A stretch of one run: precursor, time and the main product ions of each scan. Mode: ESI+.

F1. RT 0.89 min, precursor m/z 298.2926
# M/Z | height %
257.247 | 100
258.250 | 38
275.254 | 26
239.236 | 22
240.241 | 9
187.169 | 6
259.256 | 6
276.256 | 6
111.118 | 4
103.075 | 4
191.170 | 4
101.060 | 4
168.925 | 4
199.103 | 4
215.199 | 4
256.933 | 4
281.197 | 4
117.091 | 4

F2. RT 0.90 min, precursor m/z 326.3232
# M/Z | height %
285.278 | 100
303.287 | 25
286.279 | 16
267.269 | 12
201.184 | 6
109.099 | 5
304.292 | 5
127.145 | 5
249.258 | 4
265.254 | 4
117.087 | 4
187.170 | 4
165.163 | 4
137.131 | 4
151.147 | 4
248.243 | 4
291.331 | 4
243.232 | 3

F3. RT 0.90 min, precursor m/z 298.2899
# M/Z | height %
257.247 | 100
275.257 | 28
258.251 | 20
239.238 | 19
101.060 | 13
125.132 | 12
103.075 | 10
240.238 | 10
111.133 | 7
135.121 | 7
111.114 | 7
123.116 | 6
130.131 | 6
253.101 | 6
205.935 | 6
109.102 | 6
113.017 | 6
125.096 | 6

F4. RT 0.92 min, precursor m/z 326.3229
# M/Z | height %
285.279 | 100
286.280 | 17
303.288 | 15
267.266 | 15
123.116 | 9
215.204 | 9
97.102 | 7
109.102 | 7
287.289 | 6
111.117 | 6
97.065 | 5
249.253 | 5
163.135 | 4
115.076 | 4
304.292 | 4
111.080 | 4
171.175 | 4
226.256 | 4

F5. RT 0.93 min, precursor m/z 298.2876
# M/Z | height %
257.248 | 100
275.256 | 24
258.252 | 16
239.233 | 14
139.107 | 9
109.100 | 9
114.137 | 6
121.066 | 6
159.138 | 5
177.086 | 5
185.158 | 5
255.230 | 5
152.112 | 5
163.080 | 5
111.076 | 5
221.222 | 5
239.086 | 5
98.102 | 5

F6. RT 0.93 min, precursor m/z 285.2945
# M/Z | height %
103.073 | 100
135.118 | 100
159.137 | 77
149.134 | 62
111.115 | 58
195.173 | 55
243.232 | 52
247.247 | 51
117.092 | 47
121.101 | 47
123.117 | 47
187.167 | 47
109.101 | 45
173.149 | 44
163.146 | 42
181.156 | 41
229.208 | 40
95.087 | 38

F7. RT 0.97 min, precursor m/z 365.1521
# M/Z | height %
196.018 | 100
363.198 | 95
145.048 | 86
275.059 | 86

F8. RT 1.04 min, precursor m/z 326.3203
# M/Z | height %
285.278 | 100
267.270 | 27
286.282 | 20
303.288 | 20
268.269 | 12
123.114 | 8
304.279 | 8
159.136 | 8
95.086 | 7
127.144 | 7
111.114 | 6
215.200 | 6
265.266 | 6
298.086 | 6
125.096 | 6
141.169 | 6
167.136 | 6
249.262 | 6

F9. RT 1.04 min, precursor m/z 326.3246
# M/Z | height %
285.278 | 100
303.289 | 22
267.268 | 20
286.281 | 13
287.286 | 8
129.094 | 7
268.268 | 7
111.117 | 6
117.094 | 5
165.161 | 4
149.135 | 4
311.083 | 4
153.853 | 4
202.186 | 4
93.070 | 4
151.072 | 4
286.203 | 4
112.118 | 4

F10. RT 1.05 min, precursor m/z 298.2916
# M/Z | height %
257.249 | 100
258.249 | 40
275.257 | 33
123.116 | 12
125.101 | 8
139.075 | 8
141.162 | 7
213.188 | 7
203.106 | 7
239.239 | 7
96.092 | 6
109.099 | 6
103.075 | 6
153.126 | 6
157.086 | 6
237.220 | 6
240.242 | 6
95.086 | 6

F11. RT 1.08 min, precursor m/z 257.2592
# M/Z | height %
103.076 | 100
187.167 | 73
117.089 | 54
109.101 | 52
139.110 | 45
173.152 | 45
163.073 | 42
149.133 | 40
181.157 | 39
111.084 | 33
135.113 | 31
159.136 | 30
239.238 | 29
131.106 | 27
97.065 | 25
145.113 | 25
229.217 | 25
99.119 | 24

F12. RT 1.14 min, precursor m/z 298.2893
# M/Z | height %
257.248 | 100
258.249 | 34
239.236 | 26
275.259 | 23
177.090 | 13
240.242 | 12
276.265 | 11
163.151 | 10
109.101 | 8
111.117 | 8
137.130 | 8
183.108 | 8
147.076 | 8
168.930 | 7
237.222 | 7
127.145 | 7
296.146 | 7
94.070 | 6

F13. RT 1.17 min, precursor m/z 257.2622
# M/Z | height %
103.076 | 100
117.090 | 73
219.210 | 40
115.074 | 39
153.126 | 37
159.137 | 32
109.101 | 28
125.097 | 25
187.166 | 25
89.060 | 22
227.064 | 22
255.240 | 22
121.100 | 21
131.104 | 20
195.911 | 20
97.100 | 19
111.114 | 19
113.059 | 18

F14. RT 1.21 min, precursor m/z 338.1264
# M/Z | height %
137.059 | 100
257.255 | 95
303.177 | 95
239.971 | 90

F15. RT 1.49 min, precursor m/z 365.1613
# M/Z | height %
243.099 | 100
223.097 | 96
285.268 | 96
363.259 | 96
231.142 | 87
331.341 | 87
363.070 | 87

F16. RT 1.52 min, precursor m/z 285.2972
# M/Z | height %
109.100 | 100
139.114 | 96
163.147 | 95
103.077 | 87
187.167 | 87
145.126 | 82
243.229 | 78
118.092 | 76
121.100 | 73
159.138 | 65
167.140 | 65
205.181 | 64
247.239 | 58
223.207 | 56
101.094 | 51
233.208 | 51
125.098 | 47
153.123 | 47

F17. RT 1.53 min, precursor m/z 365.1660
# M/Z | height %
267.260 | 100
215.032 | 70
279.861 | 58
317.207 | 54
338.110 | 51
239.046 | 47
319.164 | 44
363.073 | 44
243.096 | 37

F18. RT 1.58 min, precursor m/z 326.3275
# M/Z | height %
285.279 | 100
267.266 | 31
286.281 | 21
303.290 | 16
181.157 | 12
123.115 | 10
103.074 | 9
173.151 | 7
165.166 | 6
304.292 | 6
109.104 | 5
111.115 | 5
139.115 | 5
174.161 | 5
201.184 | 5
207.210 | 5
247.086 | 5
143.175 | 5

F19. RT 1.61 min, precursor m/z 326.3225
# M/Z | height %
285.278 | 100
303.291 | 19
286.279 | 18
267.269 | 11
109.100 | 7
95.085 | 7
125.136 | 6
249.253 | 6
268.272 | 6
185.158 | 6
265.069 | 5
190.007 | 5
283.259 | 5
155.180 | 4
201.192 | 4
229.222 | 4
261.240 | 4
298.731 | 4

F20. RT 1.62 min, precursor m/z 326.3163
# M/Z | height %
285.279 | 100
286.282 | 36
303.292 | 21
304.291 | 14
267.272 | 13
153.128 | 10
117.087 | 9
215.203 | 9
287.287 | 7
188.173 | 6
222.988 | 5
263.911 | 5
129.096 | 5
95.082 | 4
268.274 | 4

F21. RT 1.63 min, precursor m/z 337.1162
# M/Z | height %
335.126 | 100
245.065 | 76
259.130 | 65
110.081 | 56
285.893 | 56

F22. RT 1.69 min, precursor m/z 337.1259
# M/Z | height %
335.122 | 100
194.132 | 67
335.222 | 67
96.104 | 61
290.118 | 58
335.161 | 44

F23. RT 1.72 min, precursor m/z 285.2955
# M/Z | height %
153.129 | 100
149.133 | 98
215.201 | 92
121.101 | 87
103.076 | 85
117.091 | 85
135.114 | 85
139.108 | 81
109.101 | 77
145.122 | 74
163.147 | 74
191.181 | 72
201.187 | 70
243.231 | 68
111.114 | 66
177.166 | 66
143.106 | 64
131.108 | 60

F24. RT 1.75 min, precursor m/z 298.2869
# M/Z | height %
257.247 | 100
275.256 | 27
258.251 | 13
97.100 | 10
239.237 | 7
276.266 | 7
109.100 | 7
103.077 | 7
173.155 | 6
139.147 | 5
107.051 | 5
125.096 | 5
191.179 | 5
259.266 | 5
222.222 | 5
277.038 | 5
95.085 | 4
136.120 | 4

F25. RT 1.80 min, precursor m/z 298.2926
# M/Z | height %
257.246 | 100
275.258 | 34
239.238 | 20
258.251 | 20
123.114 | 10
103.074 | 8
243.053 | 7
109.099 | 6
137.131 | 6
91.058 | 6
96.082 | 6
153.163 | 6
159.136 | 6
97.104 | 6
105.079 | 6
177.147 | 6
278.088 | 6
115.073 | 5

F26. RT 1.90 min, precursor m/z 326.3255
# M/Z | height %
285.279 | 100
286.282 | 31
267.265 | 24
303.290 | 15
139.110 | 10
158.970 | 9
111.116 | 8
225.032 | 7
228.204 | 7
285.191 | 7
109.098 | 7
169.197 | 7
229.224 | 7
107.088 | 6
111.080 | 6
215.213 | 6
219.192 | 6
305.175 | 6

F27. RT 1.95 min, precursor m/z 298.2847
# M/Z | height %
257.247 | 100
239.239 | 27
275.260 | 20
258.255 | 18
276.256 | 11
137.131 | 11
103.075 | 8
277.260 | 8
240.247 | 7
134.086 | 7
139.108 | 7
159.134 | 7
195.973 | 7
125.096 | 6
265.023 | 6
109.100 | 5

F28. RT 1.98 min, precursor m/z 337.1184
# M/Z | height %
335.125 | 100
335.188 | 45
199.092 | 35
239.238 | 33
257.250 | 33
268.075 | 33
194.082 | 32
335.286 | 30
279.968 | 29
303.164 | 29

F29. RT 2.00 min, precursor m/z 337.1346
# M/Z | height %
232.038 | 100
319.289 | 81
201.085 | 78
209.192 | 78
161.065 | 74
269.117 | 74
261.115 | 70
258.256 | 67
335.118 | 63

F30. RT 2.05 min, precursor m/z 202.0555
# M/Z | height %
131.062 | 100
163.942 | 90
158.961 | 83
200.199 | 83
141.091 | 75
162.014 | 54
128.953 | 48
132.064 | 44
139.079 | 44
156.110 | 42
159.974 | 42
187.100 | 42
135.945 | 40
175.037 | 40
105.071 | 38
176.973 | 38
179.952 | 37
143.058 | 29

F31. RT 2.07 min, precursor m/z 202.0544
# M/Z | height %
175.033 | 100
155.972 | 68
128.952 | 51
135.945 | 49
131.059 | 48
107.085 | 37
97.996 | 34
111.080 | 32
153.962 | 32
176.038 | 32
200.105 | 32
200.128 | 32
137.954 | 30
167.111 | 29
184.969 | 29
131.012 | 26
131.972 | 26
143.997 | 26

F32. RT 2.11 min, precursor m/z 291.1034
# M/Z | height %
139.038 | 100
123.044 | 34
233.072 | 20
179.069 | 15
111.045 | 13
165.053 | 13
207.067 | 13
252.071 | 11
251.079 | 11
119.047 | 10
107.071 | 9
289.211 | 8
170.064 | 8
147.043 | 8
237.941 | 8
272.149 | 8
115.048 | 7
145.087 | 7

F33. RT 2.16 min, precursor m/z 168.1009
# M/Z | height %
149.118 | 100
150.118 | 23
129.023 | 21
131.107 | 20
126.034 | 19
117.090 | 17
141.089 | 16
121.051 | 14
137.905 | 11
146.989 | 11
118.094 | 10

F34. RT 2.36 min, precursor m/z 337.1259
# M/Z | height %
123.043 | 100
145.087 | 92
159.073 | 84
249.072 | 84
314.208 | 84
156.969 | 80
96.999 | 76

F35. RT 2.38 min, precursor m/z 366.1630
# M/Z | height %
213.130 | 100
153.075 | 92
239.089 | 85
226.954 | 73
252.049 | 73
252.084 | 73
317.200 | 73

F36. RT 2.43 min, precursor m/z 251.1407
# M/Z | height %
249.107 | 100
184.129 | 40
203.089 | 40
153.967 | 39
95.089 | 37
120.077 | 37
141.070 | 36
175.076 | 36
103.053 | 34
147.074 | 34
169.986 | 34
216.045 | 34
232.110 | 34
129.975 | 32
175.118 | 32
154.990 | 31
174.989 | 31
188.113 | 31

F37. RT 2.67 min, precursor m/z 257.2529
# M/Z | height %
197.077 | 100
208.810 | 100
207.098 | 84
137.133 | 81
163.153 | 75
214.161 | 69
117.092 | 66
149.092 | 66
173.103 | 66
199.080 | 66
255.110 | 66
135.117 | 59
237.068 | 59
255.232 | 44
163.074 | 41

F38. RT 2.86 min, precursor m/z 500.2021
# M/Z | height %
181.049 | 100
343.100 | 35
199.061 | 21
325.092 | 21
182.055 | 18
408.717 | 12
230.137 | 11
153.056 | 11
329.090 | 11
140.046 | 10
484.259 | 9
125.062 | 9
160.992 | 9
161.100 | 9
326.104 | 9
411.193 | 9
109.066 | 8
154.058 | 8

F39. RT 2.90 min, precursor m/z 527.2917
# M/Z | height %
365.137 | 100
327.154 | 26
366.137 | 21
181.048 | 18
367.147 | 17
137.061 | 15
128.066 | 10
344.039 | 9
358.960 | 9
498.511 | 9
107.083 | 9
174.072 | 9
253.088 | 9
271.199 | 9
350.132 | 9
296.153 | 8
270.060 | 8
277.084 | 8

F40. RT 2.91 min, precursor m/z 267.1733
# M/Z | height %
265.139 | 100
249.113 | 89
115.059 | 55
125.065 | 52
161.055 | 52
167.108 | 50
173.069 | 48
182.108 | 45
265.093 | 45
121.965 | 43
180.117 | 43
247.088 | 39

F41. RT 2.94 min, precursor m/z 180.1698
# M/Z | height %
163.133 | 100
107.070 | 85
154.076 | 16
161.057 | 12
164.137 | 12
147.043 | 10
163.026 | 9
128.058 | 8
153.065 | 7
101.095 | 7
126.043 | 6
145.018 | 5
92.024 | 4
104.032 | 4
119.105 | 4
141.065 | 3
137.063 | 3

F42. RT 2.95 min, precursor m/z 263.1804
# M/Z | height %
182.107 | 100
245.142 | 35
227.163 | 23
227.126 | 17
183.111 | 12
235.065 | 12
261.115 | 12
113.026 | 11
133.101 | 10
202.077 | 9
237.102 | 8
133.971 | 8
175.069 | 7
145.021 | 7
172.066 | 7
220.094 | 7
95.049 | 6
125.096 | 6

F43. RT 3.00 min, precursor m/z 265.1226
# M/Z | height %
245.138 | 100
173.059 | 78
227.122 | 65
171.099 | 61
217.088 | 55
115.053 | 47
145.070 | 42
153.089 | 42
228.126 | 40
235.098 | 40
117.069 | 36
127.105 | 32
174.061 | 31
128.063 | 30
227.079 | 30
235.067 | 30
125.095 | 29
210.152 | 29

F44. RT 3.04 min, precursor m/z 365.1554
# M/Z | height %
236.140 | 100
363.146 | 56
121.038 | 48
283.097 | 48
197.074 | 46
292.714 | 46
334.086 | 46
345.158 | 44
243.102 | 40
327.167 | 40
341.206 | 40
105.038 | 38
185.115 | 38
248.037 | 38
362.691 | 38
218.133 | 32
177.062 | 28

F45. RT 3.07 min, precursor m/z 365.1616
# M/Z | height %
268.136 | 100
303.091 | 70
98.973 | 67
228.959 | 67
246.053 | 67
209.934 | 64
195.125 | 61
225.109 | 61
243.093 | 61
307.143 | 61
256.067 | 58
334.104 | 58
236.138 | 48
363.189 | 42

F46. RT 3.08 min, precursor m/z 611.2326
# M/Z | height %
303.087 | 100
177.055 | 36
153.019 | 26
449.139 | 20
413.124 | 18
304.090 | 17
301.071 | 15
179.031 | 14
345.094 | 14
195.032 | 13
465.138 | 13
346.104 | 11
421.172 | 10
431.136 | 10
306.099 | 10
263.049 | 9
178.063 | 9
129.056 | 8

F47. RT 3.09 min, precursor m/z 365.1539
# M/Z | height %
243.099 | 100
271.101 | 84
177.112 | 78
214.115 | 78
177.009 | 75
191.086 | 75
343.088 | 72
123.043 | 69
155.101 | 69
263.040 | 69
309.094 | 69
309.206 | 69
310.056 | 69
189.101 | 66
205.074 | 66
325.077 | 66
326.074 | 66
363.203 | 66

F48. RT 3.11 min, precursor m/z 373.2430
# M/Z | height %
211.169 | 100
193.160 | 41
135.114 | 30
175.149 | 21
179.067 | 17
137.097 | 14
151.111 | 12
273.111 | 10
313.718 | 10
146.089 | 9
185.116 | 9
245.149 | 9
325.084 | 9
93.068 | 8
110.037 | 8
149.134 | 8
202.161 | 8
292.061 | 8

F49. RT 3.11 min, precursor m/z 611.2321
# M/Z | height %
303.085 | 100
153.015 | 25
465.136 | 17
304.090 | 15
431.128 | 15
147.061 | 14
191.034 | 12
154.023 | 12
177.058 | 12
285.079 | 11
365.136 | 11
449.146 | 11
302.072 | 9
283.127 | 8
245.041 | 8
466.138 | 8
219.127 | 8
269.133 | 8

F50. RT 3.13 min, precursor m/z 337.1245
# M/Z | height %
335.180 | 100
319.193 | 48
335.126 | 39
197.197 | 38
273.880 | 36
279.160 | 36
302.101 | 34
315.118 | 33
93.070 | 31
99.046 | 31
175.073 | 31
233.150 | 31
243.232 | 31
255.047 | 31
274.038 | 31
299.058 | 31
314.374 | 30
135.079 | 23

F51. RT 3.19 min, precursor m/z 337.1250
# M/Z | height %
335.179 | 100
319.221 | 43
189.055 | 38
200.111 | 36
258.088 | 36
123.080 | 34
211.085 | 33
313.064 | 33
124.017 | 31
153.094 | 31
302.160 | 31
335.127 | 26

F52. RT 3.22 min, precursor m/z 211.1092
# M/Z | height %
149.059 | 100
105.034 | 39
150.062 | 15
151.065 | 7
106.034 | 6
149.093 | 5
149.116 | 5
134.066 | 3
191.112 | 3
145.099 | 3
187.057 | 3
123.079 | 3
171.027 | 3
180.911 | 3

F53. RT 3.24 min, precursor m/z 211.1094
# M/Z | height %
149.059 | 100
105.033 | 41
106.036 | 17
150.063 | 15

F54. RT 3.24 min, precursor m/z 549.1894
# M/Z | height %
337.103 | 100
338.106 | 26
233.076 | 25
361.163 | 9
508.988 | 9
105.034 | 9
188.206 | 9
345.110 | 9
526.996 | 9
547.675 | 9
104.983 | 9
177.091 | 9
337.164 | 9
365.132 | 9
190.059 | 8
470.990 | 8
185.113 | 7
441.116 | 7

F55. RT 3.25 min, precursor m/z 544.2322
# M/Z | height %
181.049 | 100
337.106 | 59
343.100 | 27
233.079 | 20
154.062 | 16
344.110 | 15
199.055 | 14
185.084 | 13
182.054 | 12
125.060 | 12
200.060 | 11
153.055 | 11
431.164 | 10
498.494 | 10
338.101 | 9
367.085 | 9
507.504 | 9
186.082 | 9

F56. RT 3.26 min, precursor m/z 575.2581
# M/Z | height %
365.135 | 100
233.077 | 17
366.139 | 11
149.062 | 8
520.332 | 8
558.960 | 8
132.105 | 7
315.157 | 7
366.206 | 7
259.915 | 7
348.197 | 7
520.173 | 7
185.104 | 7
230.070 | 7
366.236 | 7
367.794 | 7
567.329 | 7
105.034 | 6

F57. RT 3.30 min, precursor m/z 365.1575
# M/Z | height %
185.117 | 100
243.102 | 92
169.059 | 72
284.108 | 64
309.156 | 64
292.199 | 61
141.063 | 58
340.021 | 58
229.160 | 56
292.167 | 56
167.106 | 53
225.078 | 53
349.207 | 53

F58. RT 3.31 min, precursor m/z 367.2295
# M/Z | height %
365.135 | 100
309.167 | 11
291.148 | 9
365.193 | 8
244.102 | 6
330.187 | 6
235.113 | 6
247.077 | 6
127.076 | 5
135.078 | 5
169.065 | 5
201.066 | 5
339.153 | 5
293.129 | 5
337.124 | 5
365.239 | 4

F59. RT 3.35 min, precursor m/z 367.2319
# M/Z | height %
365.135 | 100
309.168 | 21
251.128 | 16
365.194 | 12
350.232 | 8
214.889 | 7
116.034 | 6
348.230 | 6
151.077 | 6
227.121 | 6
247.129 | 6
331.185 | 6
197.060 | 6
215.076 | 6
293.136 | 6
195.103 | 5
310.179 | 5
307.150 | 5

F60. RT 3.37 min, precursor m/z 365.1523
# M/Z | height %
149.013 | 100
210.162 | 100
331.225 | 100
361.227 | 100
167.072 | 96
197.954 | 96
208.115 | 92
117.070 | 88
264.066 | 85
125.094 | 81
293.143 | 81
251.127 | 77
303.188 | 77
139.040 | 73
174.130 | 73
223.148 | 73
243.105 | 73
291.154 | 73

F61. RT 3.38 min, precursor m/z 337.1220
# M/Z | height %
335.179 | 100
125.131 | 48
196.065 | 46
242.071 | 44
198.102 | 41
263.111 | 41
311.981 | 41
181.050 | 37
248.250 | 37
280.231 | 35
321.166 | 28

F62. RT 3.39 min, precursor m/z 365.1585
# M/Z | height %
251.121 | 100
265.062 | 74
207.092 | 62
329.213 | 62
111.116 | 56
172.030 | 56
211.161 | 56
225.017 | 56
256.118 | 56
309.133 | 56
206.101 | 54
257.178 | 54
309.163 | 54
154.095 | 51
229.073 | 51
349.203 | 51
135.113 | 49
281.063 | 49

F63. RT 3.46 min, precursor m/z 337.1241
# M/Z | height %
335.173 | 100
220.170 | 71
266.144 | 71
309.888 | 68
135.039 | 59
189.011 | 59
284.185 | 56
287.055 | 56
315.167 | 56
223.092 | 41

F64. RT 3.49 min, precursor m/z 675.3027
# M/Z | height %
151.039 | 100
313.091 | 91
327.159 | 28
169.051 | 24
365.136 | 22
295.081 | 21
314.094 | 20
152.040 | 17
345.171 | 16
137.060 | 13
181.052 | 11
277.073 | 11
169.093 | 10
339.219 | 10
295.126 | 10
666.387 | 10
448.416 | 10
655.225 | 9

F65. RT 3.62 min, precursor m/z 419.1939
# M/Z | height %
205.086 | 100
217.086 | 30
265.105 | 25
167.073 | 24
145.066 | 19
173.061 | 17
235.096 | 17
383.149 | 17
401.161 | 17
218.084 | 16
266.110 | 12
206.084 | 11
330.110 | 11
402.162 | 10
384.149 | 9
155.058 | 9
261.101 | 8
331.117 | 8

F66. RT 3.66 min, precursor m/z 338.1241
# M/Z | height %
121.075 | 100
321.164 | 92
143.084 | 88
265.247 | 88
281.137 | 83
227.151 | 79

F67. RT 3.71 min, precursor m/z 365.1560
# M/Z | height %
195.100 | 100
107.052 | 46
348.115 | 44
120.081 | 43
131.085 | 39
359.257 | 39
111.078 | 38
211.059 | 38
345.227 | 38
217.143 | 34
324.131 | 34
147.042 | 33
221.097 | 31
193.078 | 25
363.174 | 25

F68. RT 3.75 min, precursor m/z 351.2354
# M/Z | height %
349.200 | 100
349.161 | 41
211.129 | 25
349.091 | 22
288.228 | 21
119.086 | 20
138.059 | 19
162.068 | 19
239.101 | 19
317.186 | 19
349.275 | 19
166.089 | 18
241.162 | 18
329.155 | 18
199.097 | 17
291.121 | 17

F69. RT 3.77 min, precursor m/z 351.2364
# M/Z | height %
211.128 | 100
349.199 | 100
120.084 | 47
151.099 | 45
121.099 | 43
178.999 | 40
316.096 | 40
321.203 | 40
148.086 | 38
239.061 | 38
304.109 | 38
109.068 | 36
139.075 | 36
193.122 | 36
235.039 | 36
313.070 | 36
349.166 | 25

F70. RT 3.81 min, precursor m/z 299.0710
# M/Z | height %
297.055 | 100
257.247 | 24
160.971 | 20
257.001 | 18
255.006 | 14
109.075 | 14
158.975 | 12
202.983 | 10
200.985 | 10
297.149 | 10
176.036 | 9
239.235 | 9
258.007 | 9
178.033 | 8
258.252 | 8
186.989 | 7
275.259 | 7
279.135 | 6

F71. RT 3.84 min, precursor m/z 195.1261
# M/Z | height %
105.033 | 100
123.045 | 55
125.040 | 41
176.158 | 36
139.057 | 35
109.103 | 32
191.133 | 31
190.984 | 29
181.117 | 28
135.055 | 27
155.069 | 27
172.975 | 27
97.994 | 25
151.051 | 25
153.070 | 25
106.036 | 21
177.103 | 21

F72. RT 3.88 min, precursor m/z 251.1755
# M/Z | height %
229.103 | 100
195.100 | 97
233.150 | 69
249.150 | 50

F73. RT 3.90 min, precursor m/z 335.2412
# M/Z | height %
105.036 | 100
106.043 | 82
157.088 | 76
198.932 | 74
297.064 | 74
317.221 | 74
109.070 | 71
201.071 | 68
312.027 | 62
313.197 | 59
202.107 | 56
212.982 | 56
279.100 | 56
333.196 | 50
294.016 | 47

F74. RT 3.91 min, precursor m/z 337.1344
# M/Z | height %
335.215 | 100
335.127 | 53
200.153 | 43
271.281 | 41
318.185 | 41
155.063 | 36
217.075 | 36
165.048 | 34
252.162 | 34
163.113 | 33
315.100 | 33
335.181 | 29

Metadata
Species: Homo sapiens
Instrument: maXis
Material: skin swab
Title: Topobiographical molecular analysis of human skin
